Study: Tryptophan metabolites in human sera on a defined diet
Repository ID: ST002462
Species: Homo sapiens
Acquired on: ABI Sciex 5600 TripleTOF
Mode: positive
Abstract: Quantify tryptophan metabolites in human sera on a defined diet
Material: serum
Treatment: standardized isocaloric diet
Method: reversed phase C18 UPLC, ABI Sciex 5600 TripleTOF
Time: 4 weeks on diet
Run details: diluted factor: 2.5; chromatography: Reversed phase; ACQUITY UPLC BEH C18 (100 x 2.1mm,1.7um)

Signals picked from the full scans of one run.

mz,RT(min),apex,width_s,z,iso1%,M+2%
383.299,13.92,9.5e1,14,-,-,-
240.125,13.95,4.1e2,11,-,-,-
365.298,13.95,1.1e2,23,-,-,-
171.117,13.95,8.6e1,23,-,-,-
415.202,13.99,6.1e2,9,-,-,-
341.353,13.99,5.6e2,25,-,-,-
476.901,13.99,5.2e2,11,-,-,-
335.257,13.99,3.7e2,21,-,-,-
441.993,13.99,3.5e2,14,-,-,-
203.186,13.99,2.9e2,44,-,-,-
432.316,13.99,2.0e2,23,-,-,-
416.329,13.99,1.7e2,16,-,-,-
299.251,13.99,1.6e2,21,-,-,-
440.674,13.99,1.5e2,11,-,-,-
383.411,13.99,1.4e2,110,-,-,-
347.333,13.99,1.2e2,21,-,-,-
355.329,13.99,9.2e1,11,-,-,-
351.273,14.03,5.2e2,25,-,-,-
454.884,14.03,4.5e2,11,2,68,-
433.372,14.03,3.8e2,18,-,-,-
463.398,14.03,2.7e2,16,-,-,-
498.064,14.03,2.6e2,16,-,-,-
420.369,14.03,1.9e2,25,-,-,-
359.339,14.03,1.3e2,21,-,-,-
419.798,14.03,9.4e1,34,-,-,-
372.363,14.03,8.2e1,30,-,-,-
253.243,14.07,3.6e2,14,-,-,-
249.211,14.07,3.6e2,9,-,-,-
446.871,14.07,3.2e2,11,-,-,-
371.143,14.07,2.7e2,16,-,-,-
399.316,14.07,1.8e2,30,-,-,-
470.366,14.07,1.5e2,23,-,-,-
217.203,14.07,1.3e2,67,-,-,-
155.121,14.11,5.6e2,25,-,-,-
254.241,14.11,4.2e2,14,-,-,-
226.240,14.11,4.1e2,16,-,-,-
252.223,14.11,3.8e2,12,-,-,-
247.216,14.11,3.6e2,18,-,-,-
170.134,14.11,2.1e2,39,-,-,-
283.313,14.11,1.5e2,28,-,-,-
343.283,14.11,1.2e2,23,-,-,-
459.303,14.15,3.1e2,7,-,-,-
277.210,14.18,3.2e2,9,-,-,-
280.201,14.18,2.1e2,16,-,-,-
224.224,14.18,1.2e2,16,-,-,-
269.240,14.22,4.5e2,14,-,-,-
421.844,14.22,4.2e2,18,2,63,-
452.365,14.22,3.3e2,14,-,-,-
276.263,14.22,3.1e2,16,-,-,-
491.032,14.22,2.7e2,16,-,-,-
409.327,14.22,2.6e2,18,-,-,-
163.091,14.22,2.0e2,21,-,-,-
198.206,14.26,6.4e2,9,-,-,-
391.403,14.26,6.0e2,14,1,32,-
313.270,14.26,5.5e2,16,-,-,-
474.368,14.26,4.8e2,14,-,-,-
399.823,14.26,4.5e2,11,-,-,-
447.399,14.26,3.4e2,14,-,-,-
413.833,14.26,2.7e2,18,-,-,-
459.689,14.26,2.7e2,11,-,-,-
193.142,14.26,2.6e2,14,-,-,-
447.000,14.26,2.5e2,16,-,-,-
373.351,14.26,2.0e2,21,-,-,-
173.152,14.26,1.4e2,28,-,-,-
412.320,14.26,1.4e2,57,-,-,-
153.106,14.26,1.3e2,37,-,-,-
205.164,14.26,1.3e2,30,-,-,-
164.160,14.26,8.8e1,23,-,-,-
135.092,14.26,7.9e1,23,-,-,-
107.094,14.26,6.4e1,18,-,-,-
356.274,14.30,5.1e2,21,-,-,-
214.203,14.30,4.6e2,14,-,-,-
455.392,14.30,3.9e2,14,-,-,-
339.266,14.30,3.4e2,25,-,-,-
423.820,14.30,2.2e2,85,-,-,-
411.354,14.30,2.0e2,16,-,-,-
243.238,14.30,1.8e2,39,-,-,-
197.173,14.30,1.7e2,11,-,-,-
404.837,14.30,1.7e2,18,-,-,-
407.334,14.30,1.4e2,9,-,-,-
475.396,14.34,5.9e2,9,2,53,-
380.291,14.34,5.6e2,9,-,-,-
303.266,14.34,5.2e2,16,-,-,-
304.260,14.34,4.8e2,11,-,-,-
212.187,14.34,4.3e2,14,-,-,-
184.188,14.34,3.9e2,11,-,-,-
109.110,14.34,3.9e2,41,-,-,-
200.186,14.34,3.5e2,14,-,-,-
337.275,14.34,2.8e2,23,-,-,-
165.143,14.34,2.4e2,14,-,-,-
305.265,14.34,1.8e2,16,-,-,-
147.130,14.34,1.5e2,21,-,-,-
195.158,14.34,1.4e2,14,-,-,-
171.118,14.34,1.3e2,18,-,-,-
183.156,14.34,1.2e2,18,-,-,-
156.124,14.34,1.2e2,23,-,-,-
123.127,14.34,7.0e1,14,-,-,-
483.909,14.38,3.9e2,14,2,70,-
313.181,14.38,3.2e2,16,-,-,-
465.376,14.38,2.6e2,14,-,-,-
462.351,14.38,2.5e2,21,-,-,-
220.203,14.38,2.4e2,25,-,-,-
431.405,14.38,1.9e2,14,-,-,-
273.288,14.38,1.5e2,14,-,-,-
355.327,14.38,1.1e2,16,-,-,-
272.698,14.41,5.0e2,9,2,42,-
371.232,14.45,6.5e2,12,-,-,-
353.219,14.45,6.3e2,12,-,-,-
273.252,14.45,2.8e2,9,-,-,-
351.283,14.45,2.1e2,16,-,-,-
279.190,14.49,5.9e2,14,1,24,-
464.874,14.49,4.4e2,14,-,-,-
481.026,14.49,3.0e2,16,-,-,-
493.716,14.49,2.7e2,16,3,91,-
461.893,14.49,2.4e2,16,2,94,-
494.378,14.49,1.5e2,16,-,-,-
470.407,14.49,1.3e2,9,-,-,-
309.240,14.49,1.2e2,21,-,-,-
287.267,14.49,9.6e1,14,-,-,-
234.116,14.49,8.7e1,23,-,-,-
291.301,14.53,6.8e2,16,-,-,-
287.232,14.53,6.4e2,7,-,-,-
342.318,14.53,6.3e2,37,2,49,-
245.253,14.53,6.2e2,14,-,-,-
495.369,14.53,5.5e2,12,3,65,-
194.135,14.53,4.4e2,11,-,-,-
426.344,14.53,4.1e2,23,-,-,-
336.270,14.53,3.8e2,9,-,-,-
156.153,14.53,3.7e2,16,-,-,-
431.362,14.53,3.6e2,9,-,-,-
343.371,14.53,2.9e2,21,-,-,-
273.286,14.53,2.2e2,12,-,-,-
407.286,14.53,1.6e2,18,-,-,-
225.208,14.53,1.5e2,12,-,-,-
403.828,14.53,1.4e2,18,2,65,-
358.280,14.53,9.9e1,9,-,-,-
185.133,14.53,9.0e1,18,-,-,-
241.280,14.53,7.6e1,14,-,-,-
450.871,14.57,6.6e2,14,2,56,-
442.356,14.57,5.5e2,16,2,50,-
466.013,14.57,3.4e2,23,3,134,-
479.381,14.57,3.3e2,16,-,-,-
207.195,14.57,3.0e2,9,-,-,-
261.177,14.57,2.8e2,69,-,-,-
479.038,14.57,2.8e2,16,-,-,-
189.183,14.57,2.1e2,9,-,-,-
257.275,14.57,1.7e2,16,-,-,-
489.420,14.61,3.1e2,23,-,-,-
493.418,14.61,3.0e2,14,-,-,-
393.343,14.61,2.1e2,51,-,-,-
383.335,14.61,1.4e2,23,-,-,-
368.234,14.61,1.0e2,21,-,-,-
252.259,14.64,5.3e2,18,-,-,-
389.314,14.64,4.3e2,25,-,-,-
237.209,14.64,3.5e2,16,-,-,-
249.211,14.64,3.0e2,23,-,-,-
163.164,14.64,1.2e2,64,-,-,-
229.169,14.64,1.0e2,28,-,-,-
335.297,14.64,8.9e1,16,-,-,-
175.165,14.64,7.3e1,41,-,-,-
428.853,14.68,3.3e2,18,2,70,-
429.310,14.68,2.2e2,37,-,-,-
467.357,14.68,2.2e2,11,-,-,-
395.375,14.68,1.7e2,23,-,-,-
370.359,14.68,1.1e2,21,-,-,-
351.278,14.72,4.0e2,14,-,-,-
420.338,14.72,3.0e2,14,2,55,-
486.365,14.72,2.5e2,23,-,-,-
307.298,14.72,1.6e2,14,-,-,-
137.145,14.72,9.2e1,23,-,-,-
327.114,14.72,7.1e1,28,-,-,-
53.847,14.72,6.7e1,57,-,-,-
183.156,14.76,6.6e2,14,-,-,-
294.239,14.76,5.3e2,9,-,-,-
359.334,14.76,3.5e2,23,-,-,-
451.335,14.76,3.4e2,16,3,112,-
365.318,14.76,3.0e2,16,-,-,-
467.382,14.76,2.4e2,18,-,-,-
226.240,14.76,2.0e2,16,-,-,-
300.178,14.76,2.0e2,67,-,-,-
464.694,14.76,1.9e2,14,-,-,-
430.435,14.76,1.8e2,12,-,-,-
170.171,14.76,1.6e2,14,-,-,-
255.221,14.76,1.4e2,25,-,-,-
390.317,14.76,1.3e2,23,-,-,-
394.339,14.76,1.2e2,55,-,-,-
310.277,14.76,8.4e1,30,-,-,-
80.055,14.80,3.5e2,62,-,-,-
135.129,14.80,3.2e2,21,-,-,-
436.661,14.80,2.9e2,14,3,53,-
481.324,14.80,2.4e2,14,-,-,-
311.215,14.80,2.1e2,16,-,-,-
165.143,14.80,2.0e2,11,-,-,-
421.302,14.80,1.7e2,21,-,-,-
417.343,14.80,1.1e2,44,-,-,-
84.003,14.80,8.2e1,74,-,-,-
211.191,14.84,6.5e2,12,-,-,-
479.388,14.84,6.4e2,16,-,-,-
184.092,14.84,6.1e2,9,-,-,-
305.190,14.84,6.1e2,12,-,-,-
149.109,14.84,5.9e2,7,-,-,-
497.409,14.84,5.7e2,9,-,-,-
297.277,14.84,5.7e2,14,-,-,-
487.392,14.84,5.7e2,21,-,-,-
490.919,14.84,5.3e2,9,-,-,-
215.146,14.84,5.1e2,9,-,-,-
487.360,14.84,5.1e2,18,-,-,-
361.209,14.84,5.1e2,16,-,-,-
404.836,14.84,5.0e2,12,2,30,-
461.381,14.84,4.9e2,16,-,-,-
398.814,14.84,4.8e2,9,-,-,-
181.176,14.84,4.7e2,18,-,-,-
124.098,14.84,4.6e2,76,-,-,-
442.347,14.84,4.6e2,16,-,-,-
421.984,14.84,4.5e2,12,-,-,-
195.122,14.84,4.4e2,9,-,-,-
229.224,14.84,4.3e2,14,-,-,-
159.153,14.84,4.2e2,11,-,-,-
193.178,14.84,4.0e2,14,-,-,-
121.111,14.84,3.8e2,14,-,-,-
124.975,14.84,3.8e2,25,-,-,-
413.829,14.84,3.7e2,16,-,-,-
400.320,14.84,3.7e2,14,-,-,-
108.089,14.84,3.6e2,60,-,-,-
222.207,14.84,3.3e2,12,-,-,-
341.133,14.84,3.2e2,9,-,-,-
98.969,14.84,3.0e2,23,-,-,-
402.823,14.84,2.9e2,14,-,-,-
164.159,14.84,2.9e2,18,-,-,-
451.341,14.84,2.9e2,18,3,128,-
126.973,14.84,2.9e2,14,-,-,-
427.297,14.84,2.8e2,23,-,-,-
326.378,14.84,2.8e2,11,-,-,-
145.134,14.84,2.8e2,14,-,-,-
130.061,14.84,2.7e2,41,-,-,-
239.114,14.84,2.7e2,14,-,-,-
136.074,14.84,2.7e2,14,-,-,-
422.813,14.84,2.6e2,60,-,-,-
343.232,14.84,2.5e2,16,-,-,-
498.720,14.84,2.5e2,14,-,-,-
363.206,14.84,2.4e2,14,-,-,-
355.148,14.84,2.4e2,7,-,-,-
115.104,14.84,2.4e2,16,-,-,-
445.422,14.84,2.3e2,44,-,-,-
421.813,14.84,2.3e2,9,-,-,-
491.398,14.84,2.0e2,18,-,-,-
188.074,14.84,2.0e2,11,-,-,-
199.116,14.84,1.8e2,14,-,-,-
83.091,14.84,1.8e2,18,-,-,-
424.326,14.84,1.5e2,18,-,-,-
178.176,14.84,1.5e2,32,-,-,-
105.078,14.84,1.4e2,18,-,-,-
143.973,14.84,1.3e2,60,-,-,-
99.977,14.84,1.3e2,78,-,-,-
84.965,14.84,1.3e2,46,-,-,-
493.395,14.87,5.6e2,21,2,42,-
498.391,14.87,2.4e2,25,-,-,-
251.227,14.87,2.1e2,25,-,-,-
313.176,14.87,1.7e2,23,-,-,-
118.096,14.87,1.1e2,90,-,-,-
123.092,14.87,7.1e1,23,-,-,-
95.093,14.91,3.0e2,28,-,-,-
481.403,14.91,1.4e2,16,-,-,-
97.072,14.91,1.2e2,28,-,-,-
358.342,14.91,1.1e2,18,-,-,-
483.413,14.91,1.1e2,21,-,-,-
128.119,14.91,8.9e1,23,-,-,-
240.256,14.95,6.5e2,9,-,-,-
485.367,14.95,4.8e2,23,-,-,-
471.379,14.95,4.2e2,9,2,45,-
485.699,14.95,1.8e2,18,-,-,-
327.287,14.95,1.7e2,18,-,-,-
257.205,14.95,1.5e2,21,-,-,-
336.818,14.95,1.2e2,28,-,-,-
486.034,14.95,5.8e1,14,-,-,-
296.291,14.99,4.8e2,28,-,-,-
181.140,14.99,3.4e2,7,-,-,-
93.077,14.99,3.2e2,11,-,-,-
147.129,14.99,3.0e2,18,-,-,-
192.155,14.99,3.0e2,21,-,-,-
91.061,14.99,2.8e2,23,-,-,-
375.292,14.99,2.7e2,32,-,-,-
451.357,14.99,2.5e2,30,-,-,-
111.089,14.99,2.4e2,7,-,-,-
403.323,14.99,2.0e2,87,-,-,-
444.384,14.99,1.6e2,21,-,-,-
341.308,14.99,1.2e2,32,-,-,-
420.367,14.99,1.0e2,23,-,-,-
77.044,14.99,1.0e2,14,-,-,-
270.307,14.99,8.8e1,25,-,-,-
378.366,14.99,8.7e1,14,-,-,-
482.873,15.03,4.5e2,23,-,-,-
479.895,15.03,4.0e2,21,2,57,-
460.387,15.03,3.9e2,23,-,-,-
387.299,15.03,2.1e2,28,-,-,-
419.800,15.03,1.8e2,64,-,-,-
484.044,15.03,1.1e2,16,-,-,-
94.072,15.03,9.7e1,51,-,-,-
220.204,15.03,8.4e1,21,-,-,-
460.857,15.07,3.1e2,16,-,-,-
452.365,15.07,2.9e2,23,-,-,-
336.317,15.07,2.7e2,44,-,-,-
239.263,15.07,2.5e2,14,-,-,-
335.294,15.07,2.3e2,16,-,-,-
399.311,15.07,1.8e2,32,-,-,-
344.326,15.07,1.3e2,28,-,-,-
303.260,15.07,5.8e1,16,-,-,-
185.135,15.10,6.4e2,9,-,-,-
139.124,15.10,3.5e2,14,-,-,-
121.111,15.10,3.4e2,9,-,-,-
341.345,15.10,2.9e2,7,-,-,-
123.127,15.10,2.7e2,30,-,-,-
470.685,15.10,1.9e2,16,-,-,-
468.902,15.10,1.1e2,14,-,-,-
283.201,15.10,7.7e1,18,-,-,-
425.363,15.14,1.4e2,53,-,-,-
377.312,15.14,1.1e2,25,-,-,-
283.295,15.18,5.0e2,12,-,-,-
323.257,15.18,4.5e2,12,-,-,-
457.877,15.18,2.2e2,16,-,-,-
458.382,15.18,2.2e2,16,-,-,-
449.366,15.18,2.1e2,18,-,-,-
463.357,15.18,1.9e2,16,-,-,-
261.249,15.18,1.8e2,37,-,-,-
243.237,15.18,1.2e2,28,-,-,-
454.356,15.18,1.2e2,16,-,-,-
328.228,15.22,3.6e2,9,-,-,-
447.432,15.22,1.3e2,23,-,-,-
430.308,15.22,1.0e2,14,-,-,-
219.232,15.26,3.6e2,14,-,-,-
357.843,15.26,7.3e1,18,-,-,-
441.341,15.30,5.3e2,30,-,-,-
199.189,15.30,2.4e2,23,-,-,-
209.211,15.30,2.3e2,11,-,-,-
179.160,15.30,5.9e1,18,-,-,-
283.292,15.33,6.4e2,14,-,-,-
321.276,15.33,3.9e2,11,-,-,-
383.345,15.33,2.8e2,16,-,-,-
229.166,15.33,2.6e2,16,-,-,-
227.223,15.33,2.5e2,14,-,-,-
461.375,15.33,2.5e2,11,-,-,-
447.399,15.33,2.3e2,21,-,-,-
249.213,15.33,2.0e2,16,-,-,-
310.345,15.33,2.0e2,16,-,-,-
371.143,15.33,1.5e2,67,-,-,-
282.282,15.33,1.4e2,11,-,-,-
191.198,15.33,1.2e2,9,-,-,-
117.079,15.37,6.7e2,11,-,-,-
429.424,15.37,6.5e2,11,1,44,-
438.342,15.37,6.3e2,14,-,-,-
356.337,15.37,5.9e2,11,2,23,-
487.359,15.37,5.6e2,16,-,-,-
347.299,15.37,5.3e2,7,-,-,-
365.311,15.37,5.1e2,9,-,-,-
249.211,15.37,4.6e2,18,-,-,-
437.374,15.37,3.6e2,7,-,-,-
236.192,15.37,3.2e2,11,-,-,-
299.292,15.37,2.8e2,16,-,-,-
463.399,15.37,2.6e2,16,-,-,-
425.830,15.37,2.5e2,9,-,-,-
159.154,15.37,2.4e2,11,-,-,-
379.327,15.37,2.4e2,11,-,-,-
421.375,15.37,2.4e2,9,-,-,-
405.419,15.37,2.3e2,9,-,-,-
223.193,15.37,2.3e2,11,-,-,-
369.349,15.37,2.1e2,11,-,-,-
431.436,15.37,1.9e2,23,-,-,-
265.279,15.37,1.9e2,11,-,-,-
488.392,15.37,1.9e2,11,-,-,-
251.150,15.37,1.5e2,11,-,-,-
418.300,15.37,1.5e2,14,-,-,-
381.327,15.37,1.4e2,34,-,-,-
298.309,15.37,1.3e2,16,-,-,-
420.800,15.37,1.3e2,41,-,-,-
149.146,15.37,1.3e2,21,-,-,-
342.819,15.37,1.3e2,67,-,-,-
241.278,15.37,1.2e2,44,-,-,-
235.193,15.37,1.2e2,28,-,-,-
273.198,15.37,1.2e2,92,-,-,-
213.172,15.37,1.1e2,18,-,-,-
375.297,15.37,1.1e2,23,-,-,-
220.202,15.37,1.1e2,7,-,-,-
234.117,15.37,9.4e1,39,-,-,-
225.210,15.37,8.7e1,14,-,-,-
464.369,15.41,3.1e2,14,-,-,-
111.126,15.41,1.9e2,14,-,-,-
341.341,15.41,1.4e2,30,-,-,-
438.841,15.41,6.8e1,18,-,-,-
290.682,15.45,5.8e2,9,-,-,-
256.286,15.45,1.2e2,16,-,-,-
490.035,15.53,2.6e2,7,-,-,-
407.385,15.53,2.4e2,30,-,-,-
344.320,15.53,2.4e2,14,-,-,-
367.374,15.53,1.7e2,18,-,-,-
380.294,15.53,1.6e2,14,-,-,-
420.303,15.53,9.8e1,16,-,-,-
477.367,15.53,7.3e1,18,-,-,-
364.297,15.53,7.0e1,16,-,-,-
278.249,15.53,7.0e1,23,-,-,-
385.337,15.56,6.7e2,16,-,-,-
